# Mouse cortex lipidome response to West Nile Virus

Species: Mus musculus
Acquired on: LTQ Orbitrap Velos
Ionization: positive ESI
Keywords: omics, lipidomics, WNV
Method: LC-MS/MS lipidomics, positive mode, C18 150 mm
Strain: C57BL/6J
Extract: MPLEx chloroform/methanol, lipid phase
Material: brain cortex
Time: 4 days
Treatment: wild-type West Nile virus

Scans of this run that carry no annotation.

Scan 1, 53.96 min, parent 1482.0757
strong (>30%): 734.555 735.610
medium (5-30%): 1115.034 748.751 747.651 762.703 736.724
weak (<5%): 1238.997 749.499 750.787

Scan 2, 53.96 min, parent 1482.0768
strong (>30%): 734.653
medium (5-30%): 746.738 1114.448 748.608 735.490 747.677 1113.497 736.678
weak (<5%): 984.901 1115.057

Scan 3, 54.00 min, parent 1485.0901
strong (>30%): 753.826 751.908 735.476 1120.566 734.612 570.524 939.726 695.958 750.661
medium (5-30%): 736.624

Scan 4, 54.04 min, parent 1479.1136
strong (>30%): 744.658 734.593 735.701
medium (5-30%): 745.761 748.587 1112.910 758.737 917.889 478.367 985.056

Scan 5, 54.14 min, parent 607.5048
strong (>30%): 279.220 161.070 589.561 563.607 135.046 277.327 515.748
medium (5-30%): 265.222 183.047 219.265

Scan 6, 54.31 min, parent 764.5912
strong (>30%): 184.073 186.077 185.076
medium (5-30%): 187.081
weak (<5%): 125.000 188.082 127.004

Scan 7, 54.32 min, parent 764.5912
strong (>30%): 183.999 185.987 185.042 623.603
medium (5-30%): 721.723 667.490 735.641 187.047 637.574 496.874

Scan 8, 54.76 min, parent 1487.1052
strong (>30%): 762.821 761.683 763.630
medium (5-30%): 760.553 724.598 813.408 1442.931 1177.125 652.800 364.389

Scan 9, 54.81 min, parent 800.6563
strong (>30%): 184.073 198.088
medium (5-30%): 185.076 186.078
weak (<5%): 659.527 757.499 771.747 146.979 432.213 440.014

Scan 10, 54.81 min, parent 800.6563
strong (>30%): 782.875 741.581 198.073 676.579
medium (5-30%): 528.530 659.615 779.019 658.976 620.770 518.079

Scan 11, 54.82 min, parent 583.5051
strong (>30%): 279.200 566.338 241.240 261.272 328.256
medium (5-30%): 565.619 401.458 343.239 269.235 527.655

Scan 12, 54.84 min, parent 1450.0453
strong (>30%): 725.516 724.490 726.542 364.187
medium (5-30%): 365.274 948.049 948.718 584.655 583.486 361.240

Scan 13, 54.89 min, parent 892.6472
strong (>30%): 709.598 653.767 653.002 740.307 793.894
medium (5-30%): 833.377 627.789 543.570 813.622 500.789

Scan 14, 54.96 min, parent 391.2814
strong (>30%): 293.259 391.281
weak (<5%): 281.190 256.272 136.062 292.290 311.129 140.044 294.206

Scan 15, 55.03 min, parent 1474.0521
strong (>30%): 750.685 724.529
medium (5-30%): 390.309 973.024 364.338 706.628 609.685 583.675 725.527 782.517

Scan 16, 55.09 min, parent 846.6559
strong (>30%): 627.459 810.854 745.735 748.829 562.361 651.585 661.566
medium (5-30%): 663.438 607.563 774.533

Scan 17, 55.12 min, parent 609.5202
strong (>30%): 305.236 591.466 285.190 279.259 269.217 517.544
medium (5-30%): 507.652 535.517 201.185 287.240

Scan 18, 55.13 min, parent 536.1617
strong (>30%): 299.061 281.051 149.045 415.036
medium (5-30%): 344.976 359.028 221.084 167.055 223.063 341.017

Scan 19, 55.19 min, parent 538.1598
strong (>30%): 149.044 301.058 299.061 283.047 281.050 417.033 300.061 282.050 346.973
medium (5-30%): 151.041

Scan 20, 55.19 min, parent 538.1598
strong (>30%): 521.068 505.087
medium (5-30%): 283.016 281.085
weak (<5%): 282.019 521.876

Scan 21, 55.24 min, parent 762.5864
strong (>30%): 184.083
medium (5-30%): 185.014 579.313 379.297 385.071
weak (<5%): 762.580 214.885

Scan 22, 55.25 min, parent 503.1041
strong (>30%): 149.044 299.061 281.050 344.975 415.035
medium (5-30%): 167.055 221.084 359.027 341.017 326.965

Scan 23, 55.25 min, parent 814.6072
strong (>30%): 184.073 185.077 186.077
medium (5-30%): 125.000 187.081
weak (<5%): 127.004 188.081 98.984 126.003 104.107

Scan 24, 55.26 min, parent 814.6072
strong (>30%): 184.015 185.990 185.008
weak (<5%): 187.085 188.136 771.590 629.562 526.487 673.745 692.625

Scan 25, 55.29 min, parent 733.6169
strong (>30%): 184.026 293.290 292.306 620.563 168.151
medium (5-30%): 289.916

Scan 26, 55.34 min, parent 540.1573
strong (>30%): 301.058 283.047 149.044 419.032 151.041 303.056 302.058 285.045
medium (5-30%): 284.048 300.061

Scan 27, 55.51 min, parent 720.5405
strong (>30%): 579.560
medium (5-30%): 578.534 577.598
weak (<5%): 580.265

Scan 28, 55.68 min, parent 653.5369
strong (>30%): 342.266 343.294 341.274
medium (5-30%): 171.112 169.050 173.144 185.144 225.199 199.139 268.173

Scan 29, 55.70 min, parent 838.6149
strong (>30%): 184.091 185.095 653.703
medium (5-30%): 627.624 186.182 528.544 341.275
weak (<5%): 802.768 510.279 247.253

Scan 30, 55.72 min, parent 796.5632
strong (>30%): 655.588
medium (5-30%): 653.588 654.652 184.113 627.711
weak (<5%): 652.636 737.544 651.745 656.659 698.772

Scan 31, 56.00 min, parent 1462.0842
strong (>30%): 603.532 184.073 577.518
medium (5-30%): 1298.403 265.252 95.086 1245.333 1156.638
weak (<5%): 713.944 593.172

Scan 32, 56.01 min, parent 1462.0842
strong (>30%): 603.515 744.634 718.527 577.585
medium (5-30%): 719.481
weak (<5%): 675.633 1420.216 869.306 444.530 759.829

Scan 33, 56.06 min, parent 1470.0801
strong (>30%): 184.073
medium (5-30%): 603.535 1297.910 1158.696 363.289 185.076
weak (<5%): 125.000 1155.003 413.206 1334.366

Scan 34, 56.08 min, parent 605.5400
strong (>30%): 265.281 266.265
medium (5-30%): 267.254 248.278 247.276 322.305 530.570 531.570 321.327 135.114

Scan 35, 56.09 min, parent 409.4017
strong (>30%): 355.363
medium (5-30%): 335.349 317.312
weak (<5%): 356.425 337.355 319.393 209.177 97.110 167.016 271.291

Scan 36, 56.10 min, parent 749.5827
strong (>30%): 183.987 364.240
medium (5-30%): 365.239 705.494 386.336 387.274 608.552 732.668 706.531 392.288

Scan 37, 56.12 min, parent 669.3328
strong (>30%): 295.307 652.439 339.977
medium (5-30%): 651.818 650.629 283.277 311.300
weak (<5%): 569.396 312.369

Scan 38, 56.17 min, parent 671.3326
strong (>30%): 654.181 295.319
medium (5-30%): 297.233 296.306 342.081 340.995 340.039 652.861
weak (<5%): 279.250 654.842

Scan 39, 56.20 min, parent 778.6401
strong (>30%): 421.493 598.831
medium (5-30%): 616.595 184.039 439.499 525.368 600.547 292.352 760.694 586.580

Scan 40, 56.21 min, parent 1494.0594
strong (>30%): 774.565 720.707
medium (5-30%): 957.637 775.606 788.729 734.712 719.690 1435.262 718.648
weak (<5%): 789.615

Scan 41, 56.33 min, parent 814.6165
strong (>30%): 183.978
medium (5-30%): 184.977 673.594 186.096 771.501 629.606
weak (<5%): 307.113 525.449 526.583 796.710

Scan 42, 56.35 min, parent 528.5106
strong (>30%): 262.187
medium (5-30%): 262.918
weak (<5%): 309.262 472.502

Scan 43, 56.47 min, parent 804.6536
strong (>30%): 624.614 642.707
medium (5-30%): 626.719 786.499 706.591 458.375 643.520
weak (<5%): 265.289 502.499 635.646

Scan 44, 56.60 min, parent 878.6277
strong (>30%): 627.571 757.809 859.898
medium (5-30%): 596.381 595.186 648.813 861.645 864.064 738.563 841.216

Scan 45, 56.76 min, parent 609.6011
strong (>30%): 551.472 591.692 423.464
medium (5-30%): 537.690 465.382 325.066 357.029 263.323 343.239 241.155

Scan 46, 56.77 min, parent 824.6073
strong (>30%): 183.992
medium (5-30%): 644.560 662.836 655.531
weak (<5%): 567.364 815.604 539.172 629.547 294.283 752.546

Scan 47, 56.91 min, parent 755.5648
strong (>30%): 736.642 365.274 737.703 657.677 656.757 613.513
medium (5-30%): 366.287 390.478 697.643 487.325

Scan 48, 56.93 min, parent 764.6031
strong (>30%): 184.005
medium (5-30%): 184.993 186.013

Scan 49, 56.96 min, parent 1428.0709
strong (>30%): 752.613 364.222
medium (5-30%): 676.586 389.300 974.797 611.566 751.941 898.919
weak (<5%): 535.624 753.377

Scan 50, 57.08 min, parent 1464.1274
strong (>30%): 1454.587
medium (5-30%): 1245.821 886.677 1254.955 715.038 1039.865 763.031 308.158
weak (<5%): 986.712

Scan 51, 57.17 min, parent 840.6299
strong (>30%): 184.138 185.132
medium (5-30%): 555.723 719.815 186.142 529.443 186.954 166.817
weak (<5%): 727.233 621.706

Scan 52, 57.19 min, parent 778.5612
strong (>30%): 393.308 392.301 394.289 760.616 390.292 386.299
medium (5-30%): 387.296 385.289 389.336
weak (<5%): 637.615

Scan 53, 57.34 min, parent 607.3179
strong (>30%): 607.320 280.117 279.114 281.119
medium (5-30%): 223.051 224.054 298.128 297.124 344.089 495.196

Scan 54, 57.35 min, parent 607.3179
strong (>30%): 551.285 280.085 279.100 337.144 495.200 281.074 336.156
medium (5-30%): 494.206 550.286 298.174

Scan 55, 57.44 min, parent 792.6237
strong (>30%): 184.073 186.077 185.077
medium (5-30%): 187.081
weak (<5%): 125.000 651.530 164.008 188.081 127.004 629.550

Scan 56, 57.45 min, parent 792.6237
strong (>30%): 184.013 651.635 186.116 185.130 749.584
medium (5-30%): 187.129 507.378
weak (<5%): 341.416 242.093 525.605

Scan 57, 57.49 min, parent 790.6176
strong (>30%): 184.021
medium (5-30%): 185.031 186.040
weak (<5%): 525.499 524.461 526.525

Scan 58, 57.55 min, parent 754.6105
strong (>30%): 592.692 574.599 630.614 629.592
medium (5-30%): 635.626 613.651 628.591 634.930 606.954 330.254

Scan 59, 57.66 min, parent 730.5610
strong (>30%): 391.298 392.306 390.312
medium (5-30%): 589.594 712.602 340.304 339.301 341.323
weak (<5%): 365.251 366.356

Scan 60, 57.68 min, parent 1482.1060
strong (>30%): 753.598 752.651 729.602 754.539 392.332 728.640
medium (5-30%): 730.572 589.590 390.312 391.344

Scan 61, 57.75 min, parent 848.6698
strong (>30%): 848.682 830.787
medium (5-30%): 184.181 824.864 686.616 419.901 789.597 750.707 582.583 574.904

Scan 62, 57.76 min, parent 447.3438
strong (>30%): 294.321
medium (5-30%): 125.002 419.446 293.359 177.176 296.746 286.044

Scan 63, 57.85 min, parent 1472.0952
strong (>30%): 752.605 579.627 720.682 970.889
medium (5-30%): 392.239 611.642 361.333 734.662
weak (<5%): 719.262 871.557

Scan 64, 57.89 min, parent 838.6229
strong (>30%): 183.973 779.670 653.522
medium (5-30%): 778.754 655.653
weak (<5%): 571.882 654.611 740.644 761.612 820.828

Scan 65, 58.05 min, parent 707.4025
strong (>30%): 609.666 351.315
medium (5-30%): 664.703 587.587 698.406 663.304 417.448 689.865 450.370 467.468

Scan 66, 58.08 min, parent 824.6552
strong (>30%): 184.073 264.268
medium (5-30%): 185.076 252.268
weak (<5%): 644.631 186.076 282.280 125.000 278.283 646.643

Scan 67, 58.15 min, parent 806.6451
strong (>30%): 264.268 262.253 184.073
medium (5-30%): 252.268 250.252 282.278 280.263 95.085
weak (<5%): 109.101 121.101

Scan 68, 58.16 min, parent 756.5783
strong (>30%): 615.685
medium (5-30%): 614.744 697.587 613.674 391.248 738.721
weak (<5%): 392.337 390.336 658.598 737.772

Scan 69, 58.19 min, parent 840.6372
strong (>30%): 183.972
medium (5-30%): 556.376 185.012 655.663
weak (<5%): 186.051 557.328 550.535 742.673 822.656 797.578

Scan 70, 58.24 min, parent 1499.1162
strong (>30%): 746.621 753.681 392.312 605.679 606.698 656.490 752.702 998.092
medium (5-30%): 747.493 745.708

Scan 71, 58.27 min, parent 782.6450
strong (>30%): 184.073
medium (5-30%): 263.256 262.252 264.258
weak (<5%): 125.000 146.981 250.252 251.256 281.265 280.264

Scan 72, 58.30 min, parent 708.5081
strong (>30%): 552.330 608.392 496.268 551.327
medium (5-30%): 495.264 664.455 607.389
weak (<5%): 440.202 439.201 605.531

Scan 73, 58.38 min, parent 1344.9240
strong (>30%): 1327.929 1141.777
medium (5-30%): 1157.360 1081.015 1327.038 664.085 730.252 717.525 890.907 1167.224

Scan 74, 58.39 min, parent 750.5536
strong (>30%): 608.591 609.597 607.590
medium (5-30%): 606.597 707.488
weak (<5%): 390.352 663.454 364.282 365.253 732.660

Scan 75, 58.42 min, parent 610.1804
strong (>30%): 285.009 355.069 221.084 149.044 299.061 281.050
medium (5-30%): 400.984 239.094 344.975 418.994

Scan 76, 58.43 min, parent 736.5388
strong (>30%): 184.048 719.528 663.502
medium (5-30%): 292.342 266.221 186.100 294.294 638.583 701.439 264.280

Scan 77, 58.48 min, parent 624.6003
strong (>30%): 606.700 607.492 566.545 568.436
medium (5-30%): 331.302 551.529 578.883 297.211 134.008 314.171

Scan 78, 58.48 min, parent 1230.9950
strong (>30%): 1213.076 706.731 561.545 782.814 620.448 1083.650 628.632 931.741 1023.659 604.118

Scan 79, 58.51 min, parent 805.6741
strong (>30%): 805.668 183.971
weak (<5%): 787.810 393.301 392.246 414.314 413.233 746.410 762.634 679.693

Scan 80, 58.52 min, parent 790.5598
strong (>30%): 406.359 184.021 772.609 649.606
medium (5-30%): 605.596 385.330 185.040 747.481 186.097 506.163

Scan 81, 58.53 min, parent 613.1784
strong (>30%): 358.067 357.066 356.070 355.069 149.045 221.084 286.009 287.006
medium (5-30%): 285.009 222.084

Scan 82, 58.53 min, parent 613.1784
strong (>30%): 358.075 357.046 356.094 594.704 355.188
medium (5-30%): 580.134 595.796 373.111 281.018 223.212

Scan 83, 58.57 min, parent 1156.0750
strong (>30%): 589.668 588.722
medium (5-30%): 590.653 510.958 500.205 1097.800 748.659 1137.916 564.534 514.715

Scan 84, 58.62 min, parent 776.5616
strong (>30%): 733.644 392.284
medium (5-30%): 184.075 653.631 635.700 414.307
weak (<5%): 678.480 758.733 385.292 735.067

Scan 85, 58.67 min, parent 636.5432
strong (>30%): 619.562 618.613 314.233
medium (5-30%): 601.626 313.216 315.355 288.274 340.026 308.308 580.427

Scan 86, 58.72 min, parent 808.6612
strong (>30%): 184.073
medium (5-30%): 264.267 185.076 186.077
weak (<5%): 124.999 605.532 729.409 566.524 233.763 365.700

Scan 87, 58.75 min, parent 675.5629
strong (>30%): 657.538
medium (5-30%): 658.292 265.304 601.331 641.126 619.404 517.650 335.390 321.301 490.499

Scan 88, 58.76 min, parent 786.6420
strong (>30%): 786.638 294.229 727.481
medium (5-30%): 184.016 743.474 296.302 645.536
weak (<5%): 728.242 448.406 430.463

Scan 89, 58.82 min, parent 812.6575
strong (>30%): 184.073 207.997 120.966
medium (5-30%): 185.076 605.547 124.999 95.085 110.021 146.981
weak (<5%): 109.101

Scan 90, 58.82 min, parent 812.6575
strong (>30%): 714.648 769.582 725.505 632.729 208.032 753.623 392.483 628.539 689.238 752.587

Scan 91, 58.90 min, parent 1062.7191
strong (>30%): 498.449
medium (5-30%): 424.103 1044.739 480.386 1045.876 421.288 428.260 677.591 903.664 412.127

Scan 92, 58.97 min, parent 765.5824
strong (>30%): 765.584 262.253
medium (5-30%): 263.256 184.073
weak (<5%): 250.252 280.263 483.328 667.470 327.174 185.077

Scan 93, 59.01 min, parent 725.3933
strong (>30%): 627.592 287.235
medium (5-30%): 681.615 626.747 561.453 601.799 521.546 602.434 583.699 706.792

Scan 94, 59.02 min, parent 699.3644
strong (>30%): 682.322 323.277 325.295
medium (5-30%): 324.262 341.925 305.312 339.977 307.378
weak (<5%): 306.265 341.000

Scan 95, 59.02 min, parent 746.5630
strong (>30%): 183.995 605.604 668.180 689.756 508.495
medium (5-30%): 279.115 484.975 463.405 491.265 162.080

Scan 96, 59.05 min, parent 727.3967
strong (>30%): 628.606 629.598 683.532 708.941 684.573 709.838 602.600 546.806
medium (5-30%): 564.712 603.515

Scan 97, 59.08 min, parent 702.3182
strong (>30%): 702.319 339.288 313.272
medium (5-30%): 364.260 266.284 390.281 311.255
weak (<5%): 95.085 228.945 292.301

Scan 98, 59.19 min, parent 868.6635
strong (>30%): 183.980
medium (5-30%): 185.012 584.356 583.284 661.625 186.011 683.657 781.564
weak (<5%): 770.773 685.533

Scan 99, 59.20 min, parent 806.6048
strong (>30%): 497.349 551.348
medium (5-30%): 498.400 390.402 552.275 645.754
weak (<5%): 789.675 184.045 523.332 391.409

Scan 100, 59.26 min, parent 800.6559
strong (>30%): 757.433 782.946 638.648 620.718 282.332 677.737 184.001 548.284
medium (5-30%): 602.627 656.165
